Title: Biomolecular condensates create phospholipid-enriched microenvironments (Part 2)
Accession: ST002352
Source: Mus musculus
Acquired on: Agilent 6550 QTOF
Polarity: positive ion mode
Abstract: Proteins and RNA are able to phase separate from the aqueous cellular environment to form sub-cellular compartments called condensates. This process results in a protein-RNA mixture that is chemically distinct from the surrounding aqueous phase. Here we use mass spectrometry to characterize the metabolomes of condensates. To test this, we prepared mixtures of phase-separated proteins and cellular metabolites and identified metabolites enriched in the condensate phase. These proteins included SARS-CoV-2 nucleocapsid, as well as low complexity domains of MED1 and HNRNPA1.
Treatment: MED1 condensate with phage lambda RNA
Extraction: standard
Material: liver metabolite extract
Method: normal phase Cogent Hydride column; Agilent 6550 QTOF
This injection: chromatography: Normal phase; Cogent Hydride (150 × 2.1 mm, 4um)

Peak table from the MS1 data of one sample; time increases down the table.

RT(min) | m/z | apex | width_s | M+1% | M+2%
1.24 | 230.2 | 2.9e4 | 44 | - | -
1.24 | 216.2 | 2.8e4 | 44 | - | -
1.24 | 244.2 | 2.8e4 | 9 | - | -
1.24 | 251.2 | 2.8e4 | 5 | - | -
1.24 | 609.1 | 2.6e4 | 4 | - | -
1.24 | 351.2 | 2.6e4 | 18 | - | -
1.24 | 232.2 | 2.6e4 | 43 | - | -
1.24 | 381.4 | 2.5e4 | 42 | - | -
1.24 | 202.1 | 2.3e4 | 7 | - | -
1.24 | 199.1 | 2.3e4 | 42 | - | -
1.24 | 430.4 | 2.1e4 | 25 | - | -
1.24 | 202.1 | 2.1e4 | 43 | - | -
1.24 | 385.3 | 2.1e4 | 44 | - | -
1.24 | 241.1 | 2.1e4 | 42 | - | -
1.24 | 304.2 | 1.9e4 | 42 | - | -
1.24 | 427.4 | 1.8e4 | 7 | - | -
1.24 | 412.4 | 1.8e4 | 18 | - | -
1.24 | 381.4 | 1.8e4 | 6 | - | -
1.24 | 426.4 | 1.8e4 | 17 | - | -
1.24 | 357.3 | 1.7e4 | 44 | - | -
1.24 | 295.3 | 1.7e4 | 5 | - | -
1.24 | 345.2 | 1.7e4 | 24 | - | -
1.24 | 151.1 | 1.6e4 | 9 | - | -
1.24 | 218.1 | 1.6e4 | 43 | - | -
1.24 | 119.1 | 1.6e4 | 43 | - | -
1.24 | 258.2 | 1.5e4 | 44 | - | -
1.24 | 362.3 | 1.4e4 | 6 | - | -
1.24 | 274.2 | 1.4e4 | 44 | - | -
1.24 | 125.1 | 1.2e4 | 4 | - | -
1.24 | 290.2 | 1.2e4 | 42 | - | -
1.24 | 334.2 | 1.2e4 | 5 | - | -
1.24 | 344.3 | 1.1e4 | 5 | - | -
1.24 | 482.5 | 1.1e4 | 11 | - | -
1.24 | 296.1 | 1.1e4 | 12 | - | -
1.24 | 375.3 | 9.4e3 | 8 | - | -
1.24 | 138.1 | 9.3e3 | 8 | - | -
1.24 | 418.3 | 8.4e3 | 5 | - | -
1.25 | 300.3 | 3.8e4 | 5 | - | -
1.25 | 137.1 | 2.1e4 | 4 | - | -
1.25 | 480.3 | 1.5e4 | 11 | - | -
